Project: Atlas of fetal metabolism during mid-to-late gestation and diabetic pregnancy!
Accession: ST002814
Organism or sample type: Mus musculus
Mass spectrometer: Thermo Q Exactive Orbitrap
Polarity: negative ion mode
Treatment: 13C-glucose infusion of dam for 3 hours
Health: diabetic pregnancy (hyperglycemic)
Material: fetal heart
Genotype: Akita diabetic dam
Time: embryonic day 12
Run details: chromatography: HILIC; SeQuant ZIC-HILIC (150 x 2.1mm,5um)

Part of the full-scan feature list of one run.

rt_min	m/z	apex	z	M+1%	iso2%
6.57	110.974	2.3e4	-	-	-
6.57	372.086	2.3e4	-	-	-
6.57	100.970	2.1e4	-	-	-
6.57	110.897	2.1e4	-	-	-
6.57	292.004	1.8e4	-	-	-
6.57	428.110	1.6e4	-	-	-
6.62	94.924	2.1e5	-	-	-
6.62	139.983	1.4e5	-	-	-
6.62	96.958	1.0e5	-	-	-
6.62	347.102	9.3e4	-	-	-
6.62	134.893	7.0e4	-	-	-
6.62	808.116	6.5e4	-	-	-
6.62	150.885	6.4e4	-	-	-
6.62	346.070	5.8e4	-	-	-
6.62	330.060	4.6e4	-	-	-
6.62	273.100	4.3e4	-	-	-
6.62	361.973	4.2e4	-	-	-
6.62	210.931	4.0e4	-	-	-
6.62	348.086	3.9e4	-	-	-
6.62	170.832	3.6e4	-	-	-
6.62	98.955	3.5e4	-	-	-
6.62	378.081	3.2e4	-	-	-
6.62	219.086	2.9e4	-	-	-
6.62	286.123	2.8e4	-	-	-
6.62	74.960	2.6e4	-	-	-
6.62	457.144	2.6e4	-	-	-
6.62	154.879	2.6e4	-	-	-
6.62	228.993	2.4e4	-	-	-
6.62	96.972	2.3e4	-	-	-
6.62	108.900	2.1e4	-	-	-
6.62	216.087	2.0e4	-	-	-
6.67	317.108	2.1e5	1	16	-
6.67	325.094	1.5e5	-	-	-
6.67	304.015	1.4e5	-	-	-
6.67	345.103	1.4e5	-	-	-
6.67	196.064	1.1e5	-	-	-
6.67	280.103	1.0e5	-	-	-
6.67	306.012	9.5e4	-	-	-
6.67	208.933	9.3e4	-	-	-
6.67	96.979	8.8e4	-	-	-
6.67	572.078	7.3e4	-	-	-
6.67	152.882	7.1e4	-	-	-
6.67	403.554	5.9e4	2	48	-
6.67	363.970	4.6e4	-	-	-
6.67	195.029	4.5e4	-	-	-
6.67	254.697	3.9e4	-	-	-
6.67	324.097	3.7e4	-	-	-
6.67	250.092	3.4e4	-	-	-
6.67	203.055	3.2e4	-	-	-
6.67	269.015	3.0e4	-	-	-
6.67	267.017	3.0e4	-	-	-
6.67	72.992	2.8e4	-	-	-
6.67	221.009	2.7e4	-	-	-
6.67	381.083	2.7e4	-	-	-
6.67	96.956	2.5e4	-	-	-
6.67	184.934	2.4e4	-	-	-
6.67	443.026	2.4e4	-	-	-
6.67	308.009	2.0e4	-	-	-
6.67	304.998	2.0e4	-	-	-
6.67	162.018	1.9e4	-	-	-
6.67	154.026	1.6e4	-	-	-
6.72	220.057	2.2e5	1	20	40
6.72	320.076	1.7e5	-	-	-
6.72	288.992	1.5e5	-	-	-
6.72	290.990	1.3e5	1	13	-
6.72	197.807	1.3e5	-	-	-
6.72	373.098	1.2e5	1	28	-
6.72	290.087	1.2e5	-	-	-
6.72	326.064	1.0e5	-	-	-
6.72	195.810	9.9e4	-	-	-
6.72	222.064	7.4e4	-	-	-
6.72	217.012	7.1e4	-	-	-
6.72	199.804	6.4e4	-	-	-
6.72	184.081	6.3e4	-	-	-
6.72	285.045	5.5e4	-	-	-
6.72	322.073	5.5e4	-	-	-
6.72	208.994	5.0e4	-	-	-
6.72	154.927	4.5e4	-	-	-
6.72	308.057	3.9e4	-	-	-
6.72	328.061	3.4e4	-	-	-
6.72	176.055	3.3e4	-	-	-
6.72	284.099	2.7e4	-	-	-
6.72	224.061	2.5e4	-	-	-
6.78	187.091	2.0e5	-	-	-
6.78	176.008	1.7e5	-	-	-
6.78	371.135	1.4e5	1	27	-
6.78	250.050	1.0e5	-	-	-
6.78	401.092	9.5e4	-	-	-
6.78	189.087	9.3e4	-	-	-
6.78	216.029	9.1e4	-	-	-
6.78	242.033	6.9e4	-	-	-
6.78	321.048	6.4e4	-	-	-
6.78	178.005	5.6e4	-	-	-
6.78	118.035	4.7e4	-	-	-
6.78	224.012	4.4e4	-	-	-
6.78	377.155	4.1e4	-	-	-
6.78	239.029	3.8e4	-	-	-
6.78	370.139	3.7e4	-	-	-
6.78	311.108	3.3e4	-	-	-
6.78	118.054	3.1e4	-	-	-
6.78	245.054	2.8e4	-	-	-
6.78	136.890	2.6e4	-	-	-
6.78	274.177	2.6e4	-	-	-
6.78	419.202	2.4e4	-	-	-
6.78	347.118	2.1e4	-	-	-
6.78	136.861	1.9e4	-	-	-
6.83	249.056	2.0e5	1	26	31
6.83	300.129	1.8e5	-	-	-
6.83	403.053	1.3e5	1	22	-
6.83	328.124	1.2e5	-	-	-
6.83	399.130	1.1e5	1	25	-
6.83	189.075	9.3e4	-	-	-
6.83	249.046	6.7e4	-	-	-
6.83	244.067	6.7e4	-	-	-
6.83	217.081	6.5e4	-	-	-
6.83	161.008	6.1e4	-	-	-
6.83	195.122	6.0e4	-	-	-
6.83	256.049	5.5e4	-	-	-
6.83	387.077	4.6e4	-	-	-
6.83	72.008	4.4e4	-	-	-
6.83	214.995	4.3e4	-	-	-
6.83	216.050	3.5e4	-	-	-
6.83	308.114	3.4e4	-	-	-
6.83	252.066	2.6e4	-	-	-
6.83	139.006	2.5e4	-	-	-
6.83	398.134	2.2e4	-	-	-
6.83	202.082	2.1e4	-	-	-
6.83	195.087	2.1e4	-	-	-
6.83	172.039	2.1e4	-	-	-
6.89	391.108	1.2e5	1	32	-
6.89	435.134	1.2e5	-	-	-
6.89	133.051	1.2e5	-	-	-
6.89	201.070	1.2e5	-	-	-
6.89	413.109	9.2e4	-	-	-
6.89	272.061	7.6e4	-	-	-
6.89	384.118	7.5e4	-	-	-
6.89	198.060	7.1e4	-	-	-
6.89	376.065	6.0e4	-	-	-
6.89	229.082	4.2e4	-	-	-
6.89	299.024	4.1e4	-	-	-
6.89	344.091	3.4e4	-	-	-
6.89	429.140	3.1e4	-	-	-
6.89	182.974	3.1e4	-	-	-
6.89	164.954	2.8e4	-	-	-
6.89	355.104	2.7e4	-	-	-
6.89	163.060	1.8e4	-	-	-
6.94	217.039	1.9e5	-	-	-
6.94	179.034	1.9e5	-	-	-
6.94	521.032	1.9e5	-	-	-
6.94	79.955	1.6e5	-	-	-
6.94	223.049	1.4e5	-	-	-
6.94	195.021	1.3e5	-	-	-
6.94	239.076	1.1e5	-	-	-
6.94	206.008	1.1e5	-	-	-
6.94	218.032	1.1e5	-	-	-
6.94	298.113	9.8e4	-	-	-
6.94	282.051	9.5e4	-	-	-
6.94	375.113	9.3e4	1	30	-
6.94	585.123	7.6e4	-	-	-
6.94	272.999	7.6e4	-	-	-
6.94	219.036	7.2e4	-	-	-
6.94	396.017	7.1e4	-	-	-
6.94	195.057	6.5e4	-	-	-
6.94	399.094	6.0e4	-	-	-
6.94	460.108	5.6e4	-	-	-
6.94	286.977	5.4e4	-	-	-
6.94	506.084	4.7e4	-	-	-
6.94	205.070	4.6e4	-	-	-
6.94	233.030	3.6e4	-	-	-
6.94	487.116	2.9e4	-	-	-
6.94	300.120	2.8e4	-	-	-
6.94	220.146	2.2e4	-	-	-
7.00	320.065	1.3e5	-	-	-
7.00	182.971	8.8e4	-	-	-
7.00	337.090	8.5e4	-	-	-
7.00	771.060	7.9e4	-	-	-
7.00	369.119	6.0e4	-	-	-
7.00	312.106	4.6e4	-	-	-
7.00	302.072	3.0e4	-	-	-
7.00	102.063	2.2e4	-	-	-
7.05	397.114	5.2e4	-	-	-
7.05	427.125	4.0e4	-	-	-
7.05	353.089	3.1e4	-	-	-
7.05	292.071	3.0e4	-	-	-
7.05	339.199	1.8e4	-	-	-
7.10	999.107	1.9e5	-	-	-
7.10	231.098	8.0e4	-	-	-
7.10	812.583	7.6e4	-	-	-
7.10	182.955	7.6e4	-	-	-
7.10	756.152	7.4e4	-	-	-
7.10	207.989	7.3e4	-	-	-
7.10	936.600	6.5e4	-	-	-
7.10	197.974	6.3e4	-	-	-
7.10	811.585	6.2e4	2	71	-
7.10	93.971	4.0e4	-	-	-
7.15	374.035	2.0e5	-	-	-
7.15	631.138	1.6e5	1	16	-
7.15	250.020	1.5e5	-	-	-
7.15	205.034	1.2e5	1	22	-
7.15	318.075	9.6e4	-	-	-
7.15	162.956	7.4e4	-	-	-
7.15	128.006	5.6e4	-	-	-
7.15	81.951	5.5e4	-	-	-
7.15	302.100	5.4e4	-	-	-
7.15	149.023	3.6e4	-	-	-
7.15	194.044	2.6e4	-	-	-
7.15	182.019	2.6e4	-	-	-
7.20	193.013	1.7e5	-	-	-
7.20	147.067	1.7e5	-	-	-
7.20	248.981	1.2e5	-	-	-
7.20	299.100	1.0e5	-	-	-
7.20	226.047	9.0e4	-	-	-
7.20	167.996	8.6e4	-	-	-
7.20	242.079	8.2e4	-	-	-
7.20	106.979	8.0e4	-	-	-
7.20	119.975	8.0e4	-	-	-
7.20	149.985	5.8e4	-	-	-
7.20	152.994	5.1e4	-	-	-
7.20	881.163	4.7e4	-	-	-
7.20	253.012	3.8e4	-	-	-
7.20	128.001	3.7e4	-	-	-
7.20	105.054	2.4e4	-	-	-
7.26	175.060	1.5e5	-	-	-
7.26	249.065	1.2e5	-	-	-
7.26	485.281	9.7e4	1	36	-
7.26	404.112	7.6e4	-	-	-
7.26	440.036	7.4e4	-	-	-
7.26	215.009	5.1e4	-	-	-
7.26	455.090	4.5e4	-	-	-
7.26	249.125	4.2e4	-	-	-
7.26	304.129	3.7e4	-	-	-
7.26	182.008	3.4e4	-	-	-
7.26	182.946	2.9e4	-	-	-
7.31	330.075	2.4e5	1	16	-
7.31	143.033	2.2e5	-	-	-
7.31	336.096	2.1e5	-	-	-
7.31	309.087	1.4e5	-	-	-
7.31	248.071	1.2e5	-	-	-
7.31	103.997	1.2e5	-	-	-
7.31	755.134	1.1e5	-	-	-
7.31	387.164	9.7e4	-	-	-
7.31	880.147	9.3e4	-	-	-
7.31	369.110	9.3e4	-	-	-
7.31	73.567	7.2e4	-	-	-
7.31	140.070	7.0e4	-	-	-
7.31	162.047	6.0e4	-	-	-
7.31	402.163	5.1e4	-	-	-
7.31	145.038	4.9e4	-	-	-
7.31	270.028	4.2e4	-	-	-
7.31	232.024	4.1e4	-	-	-
7.31	436.157	3.8e4	-	-	-
7.31	197.057	3.8e4	-	-	-
7.31	316.033	3.1e4	-	-	-
7.31	164.054	2.9e4	-	-	-
7.31	209.044	2.5e4	-	-	-
7.36	630.119	2.0e5	-	-	-
7.36	118.040	1.6e5	-	-	-
7.36	373.124	1.6e5	1	27	-
7.36	180.029	1.4e5	-	-	-
7.36	145.080	1.2e5	-	-	-
7.36	74.022	9.6e4	-	-	-
7.36	123.047	9.1e4	-	-	-
7.36	211.081	8.9e4	-	-	-
7.36	112.050	8.8e4	-	-	-
7.36	436.111	8.8e4	-	-	-
7.36	370.114	8.6e4	-	-	-
7.36	366.108	8.2e4	-	-	-
7.36	209.008	6.9e4	-	-	-
7.36	312.086	6.5e4	-	-	-
7.36	222.061	5.4e4	-	-	-
7.36	88.030	5.2e4	-	-	-
7.36	329.123	5.1e4	-	-	-
7.36	170.044	5.1e4	-	-	-
7.36	384.102	5.1e4	-	-	-
7.36	277.024	4.4e4	-	-	-
7.36	124.031	4.2e4	-	-	-
7.36	88.042	4.2e4	-	-	-
7.36	632.115	4.1e4	-	-	-
7.36	182.980	2.9e4	-	-	-
7.36	304.013	2.8e4	-	-	-
7.41	310.124	1.9e5	1	26	-
7.41	165.010	1.3e5	-	-	-
7.41	105.036	1.2e5	-	-	-
7.41	114.026	1.1e5	-	-	-
7.41	146.057	1.1e5	-	-	-
7.41	182.065	9.4e4	-	-	-
7.41	125.016	9.2e4	-	-	-
7.41	145.054	9.0e4	-	-	-
7.41	636.174	8.8e4	-	-	-
7.41	228.080	7.6e4	-	-	-
7.41	115.030	7.1e4	-	-	-
7.41	596.083	5.4e4	-	-	-
7.41	232.082	5.0e4	-	-	-
7.41	277.058	5.0e4	-	-	-
7.41	316.145	5.0e4	-	-	-
7.41	417.187	4.9e4	-	-	-
7.41	385.105	3.9e4	-	-	-
7.41	135.065	3.6e4	-	-	-
7.41	507.100	3.6e4	-	-	-
7.41	174.015	3.6e4	-	-	-
7.41	372.129	3.3e4	-	-	-
7.41	372.085	2.9e4	-	-	-
7.41	365.114	2.5e4	-	-	-
7.46	173.044	1.8e5	-	-	-
7.46	73.568	1.2e5	-	-	-
7.46	214.013	9.6e4	-	-	-
7.46	912.129	9.4e4	-	-	-
7.46	793.169	8.2e4	-	-	-
7.46	270.065	8.0e4	-	-	-
7.46	167.064	7.9e4	-	-	-
7.46	511.159	7.3e4	-	-	-
7.46	359.118	7.1e4	-	-	-
7.46	167.042	6.9e4	-	-	-
7.46	253.056	5.5e4	-	-	-
7.46	95.012	5.5e4	-	-	-
7.46	842.163	5.2e4	-	-	-
7.46	808.168	5.2e4	-	-	-
7.46	125.034	5.2e4	-	-	-
7.46	527.086	4.6e4	-	-	-
7.46	165.002	4.4e4	-	-	-
7.46	349.065	4.4e4	-	-	-
7.46	139.006	4.1e4	-	-	-
7.46	144.037	4.0e4	-	-	-
7.46	164.990	4.0e4	-	-	-
7.46	163.051	3.7e4	-	-	-
7.46	386.146	3.6e4	-	-	-
7.46	148.004	3.5e4	-	-	-
7.46	165.030	3.3e4	-	-	-
7.46	184.071	2.9e4	-	-	-
7.46	73.679	2.7e4	-	-	-
7.51	170.996	2.1e5	-	-	-
7.51	113.034	1.9e5	-	-	-
7.51	383.099	1.9e5	-	-	-
7.51	328.134	1.4e5	1	32	-
7.51	771.119	1.2e5	1	32	-
7.51	191.055	1.2e5	-	-	-
7.51	279.076	1.1e5	-	-	-
7.51	291.085	1.0e5	-	-	-
7.51	317.129	9.3e4	-	-	-
7.51	193.034	8.6e4	-	-	-
7.51	526.117	7.4e4	-	-	-
7.51	389.119	6.7e4	-	-	-
7.51	203.055	6.5e4	-	-	-
7.51	382.102	4.7e4	-	-	-
7.51	241.011	3.9e4	-	-	-
7.51	221.983	3.6e4	-	-	-
7.51	242.009	3.5e4	-	-	-
7.51	233.019	3.3e4	-	-	-
7.51	343.081	3.3e4	-	-	-
7.51	266.087	3.1e4	-	-	-
7.51	187.014	2.9e4	-	-	-
7.51	276.085	2.9e4	-	-	-
7.51	137.034	2.7e4	-	-	-
7.57	221.076	2.0e5	1	26	-
7.57	255.008	2.0e5	-	-	-
7.57	471.103	1.7e5	-	-	-
7.57	196.027	1.5e5	-	-	-
7.57	321.129	1.4e5	-	-	-
7.57	292.058	1.3e5	-	-	-
7.57	182.954	8.1e4	-	-	-
7.57	371.082	7.9e4	-	-	-
7.57	411.073	7.5e4	-	-	-
7.57	365.135	7.0e4	-	-	-
7.57	77.038	5.6e4	-	-	-
7.57	432.127	5.4e4	-	-	-
7.57	276.063	5.2e4	-	-	-
7.57	188.103	5.0e4	-	-	-
7.57	165.034	4.4e4	-	-	-
7.62	144.005	2.0e5	-	-	-
7.62	164.995	1.6e5	-	-	-
7.62	165.012	1.1e5	-	-	-
7.62	453.072	9.9e4	-	-	-
7.62	466.122	7.9e4	-	-	-
7.62	569.185	7.6e4	-	-	-
7.62	284.098	7.0e4	-	-	-
7.62	168.023	5.3e4	-	-	-
7.62	388.023	4.9e4	-	-	-
7.62	217.082	4.5e4	-	-	-
7.62	295.093	4.4e4	-	-	-
7.62	121.014	4.2e4	-	-	-
7.62	294.075	4.1e4	-	-	-
7.62	236.022	3.9e4	-	-	-
7.62	377.102	2.5e4	-	-	-
7.62	533.103	2.4e4	-	-	-
7.62	171.076	2.0e4	-	-	-
7.67	327.111	1.8e5	-	-	-
7.67	328.115	1.5e5	-	-	-
7.67	328.057	1.5e5	-	-	-
7.67	293.042	1.3e5	-	-	-
7.67	332.128	1.3e5	-	-	-
7.67	271.060	9.9e4	-	-	-
7.67	593.142	8.0e4	-	-	-
7.67	324.093	6.9e4	-	-	-
7.67	613.159	6.1e4	-	-	-
7.67	284.990	4.2e4	-	-	-
7.67	339.062	3.9e4	-	-	-
7.67	162.039	3.1e4	-	-	-
7.67	394.110	2.9e4	-	-	-
7.67	257.102	2.6e4	-	-	-
7.67	110.023	2.6e4	-	-	-
